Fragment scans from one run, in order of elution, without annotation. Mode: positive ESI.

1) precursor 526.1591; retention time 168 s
>70%	106.0645 174.0576
30-70%	160.0422 175.0851 279.1162 307.1100 324.1370
10-30%	128.0522 147.0896 173.0715 189.0686 191.0835 201.0643 259.0709 261.1051 264.0975 333.0880 350.1150

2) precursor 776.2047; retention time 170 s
>70%	106.0642 248.1388 333.0896 431.1048
30-70%	143.0803 217.0635 241.0305 276.1318 298.0494 333.1552 334.0927 457.0809
10-30%	100.0757 115.0854 201.0644 320.0641 338.0805 432.1039

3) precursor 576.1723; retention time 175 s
>70%	294.1198 410.2164
30-70%	372.0980
10-30%	99.0908 106.0666 165.0641 216.0641 240.0708 268.1395 295.1234 324.1329 349.1222 350.1196 411.2192 430.1420
<10%	257.0484 370.1808 416.0901

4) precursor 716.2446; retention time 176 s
>70%	333.0884
30-70%	106.0656 217.0623 248.1384
10-30%	100.0753 143.0797 160.0434 200.0364 201.0653 259.0731 276.1329 334.0933 353.1342 512.1674
<10%	99.0891 115.0830 277.1444 492.1931

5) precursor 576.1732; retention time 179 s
>70%	294.1182 410.2139
30-70%	372.0971
10-30%	191.0813 268.1440 295.1248 373.0965 411.2157
<10%	106.0605 110.0693 240.0727 298.0733 298.1074 315.1367 324.1342 349.1228 389.1184 430.1433

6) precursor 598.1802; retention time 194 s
>70%	106.0644
30-70%	129.0653 160.0410 178.0838 278.1124 333.0880
10-30%	145.0605 173.0695 200.0378 201.0379 201.0698 202.0702 206.0782 213.0653 249.0901 259.0729 334.0941 365.1146

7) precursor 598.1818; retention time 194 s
>70%	106.0642
30-70%	129.0647 160.0419 178.0853 259.0673 278.1145 333.0889
10-30%	99.0528 173.0711 201.0595 206.0838 218.0238 223.1060 241.0561 249.0897 287.0828 376.0941 462.2685

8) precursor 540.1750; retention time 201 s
>70%	106.0647 333.0887
30-70%	160.0424 178.0850 201.0640 259.0714
10-30%	173.0697 200.0366 206.0795 213.0646 223.1053 232.0648 233.0916 241.0611 247.0724 249.0882 264.0968 334.0915

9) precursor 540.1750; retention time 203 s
>70%	106.0642 333.0887
30-70%	160.0419 178.0855 201.0647 259.0707 264.0974
10-30%	173.0703 200.0363 206.0801 213.0657 220.1059 223.1068 233.0914 241.0601 249.0886 287.0863 334.0928

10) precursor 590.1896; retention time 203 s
>70%	352.1248 430.1040
30-70%	468.2215
10-30%	106.0645 133.0835 199.0472 210.0537 270.1210 271.0689 279.0655 315.1419 333.0892 353.1279 387.1636 403.1261 431.1065 469.2242 518.2044

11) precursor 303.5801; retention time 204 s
>70%	114.0359 160.0422
30-70%	189.0533 207.0639
10-30%	106.0636 115.0853 171.0427 216.0639 217.0466 241.0968 265.0488
<10%	97.9898 162.0456 188.0683 199.0373 201.0544 206.0820 247.0346

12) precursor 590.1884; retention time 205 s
>70%	352.1256 430.1025
30-70%	468.2220
10-30%	106.0638 199.0464 270.1209 271.0691 315.1409 333.0910 349.1153 350.1035 353.1293 387.1615 431.1043 436.1985 469.2228 518.2020 546.1989

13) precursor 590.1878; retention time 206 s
>70%	352.1258 430.1031
30-70%	468.2208
10-30%	106.0646 165.0633 210.0545 270.1205 271.0684 315.1430 326.1491 353.1308 387.1613 389.1137 431.1062 436.1920 469.2257 518.2037
<10%	546.1971

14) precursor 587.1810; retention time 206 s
>70%	352.1269 430.1085
30-70%	468.2293
10-30%	106.0639 143.0826 160.0412 248.1404 259.0685 270.1175 271.0731 279.0650 298.0836 315.1453 333.0934 349.1182 387.1676 389.1208 403.1317

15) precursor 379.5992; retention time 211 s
>70%	143.0802
30-70%	160.0419
10-30%	114.0360 115.0489 132.0423 151.9817 173.0696 241.0277 274.0624
<10%	118.0631 120.0106 161.0417 161.0704 201.0631 213.0646 217.0614 259.0689 338.0782

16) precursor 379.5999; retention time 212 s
>70%	143.0797
30-70%	160.0425
10-30%	114.0356 115.0480 120.0117 122.0269 132.0429 151.9824 213.0683 274.0636
<10%	118.0653 144.0852 161.0464 173.0695 189.0638 201.0656 207.0761 241.0306

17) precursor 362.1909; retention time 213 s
>70%	299.1374
30-70%	115.0910 125.0034 139.0015 223.0498 233.0665 239.1064 240.1144 277.1030 283.0995

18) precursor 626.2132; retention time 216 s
>70%	623.0328
30-70%	624.0341
10-30%	106.0652 541.0104
<10%	115.0857 160.0459 201.0634 236.0921 259.0714 264.0855 281.1066 289.9417 333.0902 393.9680 477.0023 478.9931 559.0175 622.0297

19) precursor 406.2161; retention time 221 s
>70%	207.0537 403.7031
30-70%	177.1147 181.0373 182.0883 204.9959 217.1104 218.1033 233.0676 247.0762 251.0820 277.0956 281.0858 403.7433

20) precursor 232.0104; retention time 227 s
>70%	134.0470 149.0335
30-70%	150.0409 184.0428 199.0301 200.0387
10-30%	133.0382 181.0063 232.0103
<10%	121.0395 122.0232 135.0506 145.0321 164.0046 165.0090 182.0117 201.0447 215.0088

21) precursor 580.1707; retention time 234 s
>70%	160.0420
30-70%	106.0644 132.0438 173.0546 333.0894
10-30%	114.0378 146.0591 201.0649 206.0802 241.0605 259.0708 376.0950 408.1224
<10%	192.1013 213.0610 248.1351 305.0963 334.0888

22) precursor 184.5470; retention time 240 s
>70%	166.0186
30-70%	137.0161 138.0537 165.0101
10-30%	136.0381 154.0490
<10%	108.0408 110.0591 122.0584 134.0461 138.0212 139.0555 152.0686 167.0231 168.0175

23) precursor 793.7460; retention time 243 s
>70%	213.0869
30-70%	284.1227 339.1976
10-30%	169.1344 183.1473 197.1274 214.0957 263.1402 443.1405 514.1749 763.9291 764.4406 764.9199
<10%	185.0535 211.1406 328.1127 399.1507 515.1860

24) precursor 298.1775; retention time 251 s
>70%	285.1581
30-70%	166.0850 211.1209 212.1247 226.1447
10-30%	126.0859 152.0692 178.0837 180.1009 197.1051 199.1201 211.0912 213.1383 225.1409 227.1556 269.1292 271.1403 286.1660

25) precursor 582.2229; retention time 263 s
>70%	106.0641 486.2527 504.2615
30-70%	201.0848
10-30%	158.0803 159.0728 160.0437 178.0848 206.0782 223.1093 233.0878 259.0722 306.1381 313.1535 333.0826 334.0921 487.2519 505.2674

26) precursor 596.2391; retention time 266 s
>70%	106.0639
30-70%	178.0844 201.0643 215.1036 223.1079 333.0883 470.2648
10-30%	144.0643 160.0399 172.0950 189.1212 200.0366 206.0798 259.0691 320.1599 334.0935 345.1783 365.1172

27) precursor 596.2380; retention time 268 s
>70%	106.0645
30-70%	160.0421 201.0850 215.1026 333.0869
10-30%	144.0646 172.0956 178.0859 189.1224 192.0990 200.0354 206.0799 223.1059 259.0714 320.1581 334.0901 365.1174 470.2602

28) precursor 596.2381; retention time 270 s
>70%	106.0641
30-70%	160.0419 215.1013 333.0892
10-30%	107.0668 115.0853 172.0950 173.0716 178.0863 192.1009 201.0668 201.0854 206.0791 213.0666 217.0623 223.1079 259.0729 320.1611

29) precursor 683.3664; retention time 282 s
>70%	266.1021
30-70%	194.1171
10-30%	204.0977 220.0942 267.1072 303.1693 319.2005 391.1809
<10%	126.0894 168.1045 176.1072 192.0990 195.1200 248.0924 343.1638 345.1809 470.2644 622.0303

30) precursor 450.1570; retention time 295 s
>70%	143.0804
10-30%	115.0494 304.1109
<10%	106.0639 128.0534 132.0426 144.0827 157.0758 160.0419 173.0720 177.0703 178.0829 200.0359 201.0651 218.0899 259.0724 261.1037 333.0897

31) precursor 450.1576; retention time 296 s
>70%	143.0806
10-30%	115.0497 144.0831
<10%	106.0646 128.0517 160.0418 173.0710 177.0713 200.0354 201.0628 218.0885 255.1129 261.1057 304.1097 305.1200 333.0900 334.0879 437.1703

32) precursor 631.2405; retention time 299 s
>70%	345.1440
10-30%	241.0949 346.1480
<10%	180.1013 227.0811 242.0975 269.0932 299.1377 327.1340 381.3121

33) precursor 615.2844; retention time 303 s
>70%	299.1382 313.1542
30-70%	596.2775
10-30%	225.1011 267.1124 296.1274 300.1418 301.1515 314.1561 315.1684 490.2132 564.2488 597.2803 613.2990
<10%	227.1116 257.1275 268.1150 522.2363

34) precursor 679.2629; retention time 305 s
>70%	329.1108
30-70%	188.0676 315.1309
10-30%	115.0390 205.0960 233.0906 269.0928 315.1033 316.1394 330.1172 538.2527
<10%	161.0685 297.0835 301.1165 305.1138 347.1270 457.1639 645.2485

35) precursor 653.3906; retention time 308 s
>70%	236.1268
10-30%	237.1307 361.2115
<10%	134.0951 168.1050 176.1042 194.1145 362.2127

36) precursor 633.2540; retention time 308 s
>70%	299.1385
30-70%	255.1090 283.1068 300.1409 301.1150
10-30%	241.0960 284.1177 302.1206 315.1386 317.1111 538.2472 633.2582
<10%	319.1264 325.1142 327.1300 411.1563 443.1401 597.2205

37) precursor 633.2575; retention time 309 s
>70%	299.1382
30-70%	255.1108 283.1041 301.1176
10-30%	241.0940 271.1055 300.1410 315.1374 633.2546
<10%	191.1178 284.1111 285.1217 302.1235 303.1336 317.1115 427.1508 443.1444 597.2288

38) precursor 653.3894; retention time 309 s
>70%	236.1269
10-30%	176.1052 237.1291 361.2108
<10%	126.0922 194.1174 218.1203 470.2599

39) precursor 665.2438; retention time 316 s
>70%	315.0949
30-70%	188.0685 205.0949 233.0919 299.1370 313.1524 315.1336 511.1891 529.2092
10-30%	187.0833 229.0970 234.1040 255.1149 257.0984 301.1183 528.1976 587.2236 588.2108

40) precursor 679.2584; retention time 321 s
>70%	329.1123
30-70%	188.0712 233.0913 315.1336 330.1172 457.1612
10-30%	115.0379 189.0706 269.0920 315.0976 316.1378 329.1534 347.1190 425.1366 529.2159
<10%	180.1003 205.0933 207.1145

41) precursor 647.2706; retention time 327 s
>70%	299.1410
10-30%	190.0853 255.1162 300.1439 413.1716 441.1688
<10%	110.0683 164.0945 205.0972 253.1342 271.1174 300.0938 301.1174 301.1506 327.1320 329.1466 443.1808 444.1918

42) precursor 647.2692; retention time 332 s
>70%	313.1530
10-30%	255.1105 299.1353 314.1579 441.1654 443.1790
<10%	190.0846 239.1165 271.1120 283.1057 315.1387 315.1635 317.1170 341.1447 442.1707 444.1890 645.2511 647.2665

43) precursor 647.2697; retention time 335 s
>70%	299.1374
10-30%	300.1410 441.1638 443.1785 647.2687
<10%	190.0853 205.0957 255.1118 283.1075 285.1217 286.1284 301.1163 326.1243 327.1323 329.1480 331.1270 413.1699 442.1692

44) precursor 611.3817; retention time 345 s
>70%	194.1166
30-70%	180.1010
10-30%	195.1207
<10%	181.1034 299.1389 311.1400 313.1556

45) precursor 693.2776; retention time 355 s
>70%	329.1483
30-70%	329.1125
10-30%	188.0682 269.1267 297.1199 301.1547 330.1510
<10%	115.0360 162.0554 184.0782 187.0851 189.0763 233.0909 255.1123 269.0873 330.1200 471.1824 622.0283

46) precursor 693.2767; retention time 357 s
>70%	329.1474
30-70%	329.1148
10-30%	115.0366 188.0676 205.0943 233.0909 269.1238 301.1525 302.1626 330.1169 330.1475
<10%	172.0783 286.1370 297.0934 297.1230 298.1233 305.1169 544.2109

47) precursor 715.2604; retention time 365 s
>70%	715.2580
30-70%	353.1078 511.1664
10-30%	173.0704 184.0728 187.1098 213.0972 254.0674 325.1192 327.1270 351.1336 493.1529 637.2281
<10%	239.0790 255.0673 309.1234 354.1203 512.1722

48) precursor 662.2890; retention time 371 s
>70%	313.1536
10-30%	255.1111 314.1570 455.1801 457.1955 662.2916
<10%	190.0855 205.0960 283.1079 299.1381 300.1452 315.1327 329.1501 340.1414 341.1486 427.1850 456.1836 529.2438

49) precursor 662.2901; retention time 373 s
>70%	313.1556
10-30%	255.1132 314.1583 455.1848
<10%	190.0860 205.0973 271.1102 283.1101 299.1394 300.1476 301.1552 315.1374 329.1501 340.1444 341.1500 383.1637 427.1900 457.1982

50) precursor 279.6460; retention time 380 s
>70%	184.0721
30-70%	104.1059 190.9613 216.9782
10-30%	112.9910 124.9980 136.9308 149.0117 162.9449 172.9510 180.9541 198.9644 228.9761
<10%	118.9187 154.9410 185.0759 210.9678 258.0383

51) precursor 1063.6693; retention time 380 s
>70%	520.3378 544.3378
30-70%	184.0719
10-30%	104.1060 521.3414 545.3413 1063.6696
<10%	502.3274 522.3443 526.3276 542.3198 546.3434

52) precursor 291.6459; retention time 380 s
>70%	184.0719
30-70%	104.1062 190.9604 216.9774
10-30%	124.9998 136.9293 149.0136 154.9409 162.9453 172.9515 198.9660 228.9783
<10%	105.0659 130.9993 166.0605 180.9558 185.0752 192.9585

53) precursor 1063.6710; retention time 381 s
>70%	520.3392 544.3395
30-70%	184.0724
10-30%	104.1062 521.3423 545.3431 1063.6735
<10%	483.2482 502.3285 522.3455 526.3282 542.3212 543.3256 546.3448

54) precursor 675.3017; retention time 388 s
>70%	313.1496
30-70%	327.1661
10-30%	147.0452 184.0715 190.0814 205.0954 255.1075 271.1420 283.1024 314.1563 315.1289 328.1657 329.1352 355.1673 469.1897 471.2029 518.3162 675.3071

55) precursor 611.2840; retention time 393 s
>70%	311.1387
30-70%	184.0745 313.1505 611.2823
10-30%	312.1450 314.1559 496.3456
<10%	104.1075 180.1047 263.1093 279.1055 285.1079 296.0877 315.0163 315.1560 325.0400 465.2220 478.3332

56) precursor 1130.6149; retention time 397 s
>70%	518.3213
30-70%	184.0725 459.2476
10-30%	104.1056 519.3232 522.3544
<10%	460.2510 520.3376

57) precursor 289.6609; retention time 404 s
>70%	214.9389 256.0023
30-70%	125.0007 184.0747
10-30%	104.1065 181.0232 188.9260 206.9234 215.9436 216.9823 231.9261 232.9529 237.9940 240.0994 258.0034 270.9625 272.9873 274.0160

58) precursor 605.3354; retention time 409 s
>70%	313.1555
10-30%	180.1021 314.1591

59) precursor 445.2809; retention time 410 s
>70%	195.0653
30-70%	151.0751 167.0694 169.0496 223.0601
10-30%	121.0645 123.0804 141.0545 149.0599 169.0847 193.0501 196.0673 213.0766 221.0469 241.0703
<10%	177.0542 197.0780 224.0642

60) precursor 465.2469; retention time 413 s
>70%	465.2473
10-30%	409.1815
<10%	151.0742 184.0706 221.0512 223.0597 225.0500 292.2944 337.2041 345.0217 363.1673 364.1671 391.1702 410.1858

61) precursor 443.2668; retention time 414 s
>70%	179.0341 221.0446
10-30%	149.0618 151.0371 151.0741 193.0520 195.0671 211.0594 222.0496 337.1990
<10%	167.0691 169.0517 177.0544 180.0361 196.0690 223.0604 239.0542 240.0579

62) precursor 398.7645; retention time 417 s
>70%	337.2053
10-30%	86.0954 124.9987 137.0598 163.0145 184.0739 216.9800 313.2074 319.1976 331.2167 355.2136 375.9665
<10%	181.0238 184.0213 207.0566 222.0206 229.0838 338.2127

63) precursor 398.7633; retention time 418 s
>70%	337.2070
10-30%	163.0161 184.0754 319.1938 338.2081 339.2228
<10%	86.0967 98.9873 110.9777 125.0026 181.0314 193.0795 198.9659 331.2215 337.1512 355.1904 355.2232 357.2256

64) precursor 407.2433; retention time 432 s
>70%	184.0725
30-70%	264.2674
10-30%	124.9993 163.0173 265.2687 335.1660
<10%	86.0963 185.0076 185.0745 199.0213 201.0225 211.0267 243.0303 262.2503 264.2277 331.1335 333.1710 334.1726

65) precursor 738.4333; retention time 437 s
>70%	184.0730
30-70%	147.0463
10-30%	133.0860 145.0656 191.0726 239.0949
<10%	147.1015 148.0513 161.0972 165.0583 185.0791 189.0939 221.0837 235.0718 235.1010 240.0926 541.3026 601.5242

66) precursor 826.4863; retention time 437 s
>70%	184.0739
30-70%	147.0462
10-30%	133.0879 146.9820 191.0748 239.0942 645.4835
<10%	145.0692 148.0528 177.1152 185.0766 189.0899 221.1326 235.0992 299.0615 502.3392 646.4894 769.4779

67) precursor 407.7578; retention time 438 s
>70%	184.0730
30-70%	264.2717
10-30%	124.9997 163.0115 334.1678
<10%	86.0960 142.9827 153.0177 164.9944 185.0137 185.0474 185.0737 189.0033 262.2527 265.2789 333.1503 335.1702 351.1644

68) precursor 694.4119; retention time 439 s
>70%	147.0482
30-70%	191.0744 239.0945
10-30%	145.0664 147.1010 148.0489 184.0720 189.0927 221.0859 240.0960
<10%	89.0605 133.0861 165.0630 173.1196 177.1109 192.0762 235.0950 497.2819

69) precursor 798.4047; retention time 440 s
>70%	184.0738 299.0624
10-30%	300.0650 301.0568
<10%	133.0835 146.9820 147.0456 177.1101 185.0779 191.0765 221.1391 281.0510 323.1005

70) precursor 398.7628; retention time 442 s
>70%	337.2060
10-30%	163.0180 184.0718 216.9792 319.1932 331.2158 338.2075 355.2108
<10%	86.0955 125.0023 162.9475 181.0163 186.0746 190.9632 311.2941 313.2029 320.1992 360.2106

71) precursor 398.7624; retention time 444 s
>70%	337.2048
10-30%	163.0165 184.0734 319.1971 331.2116 338.2118
<10%	124.9989 181.0296 189.0448 216.9783 258.0493 264.2629 311.2904 313.2042 320.1980 332.2235 339.2220 355.2148

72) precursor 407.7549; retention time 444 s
>70%	184.0732
10-30%	124.9989 163.0146 264.2709
<10%	86.0980 102.0915 167.0019 183.0038 185.0791 189.0044 191.0057 225.0444 227.0343 258.0062 262.2579 265.2770 334.1749 335.1567

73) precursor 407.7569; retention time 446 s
>70%	184.0746
30-70%	163.0167
10-30%	124.9985 174.9914 264.2681 265.2709 335.1665
<10%	86.0966 140.9848 169.0176 171.0321 181.0196 184.0450 185.0120 189.0005 191.0049 333.1496 334.1713

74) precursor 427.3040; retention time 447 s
>70%	427.3042
10-30%	337.2019
<10%	91.0590 124.9952 163.0089 181.0269 184.0691 319.1944 331.2160 332.2209 419.2430

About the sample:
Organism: Homo sapiens
MS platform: maXis
Material: plasma
Project: S aureus infection biomarkers
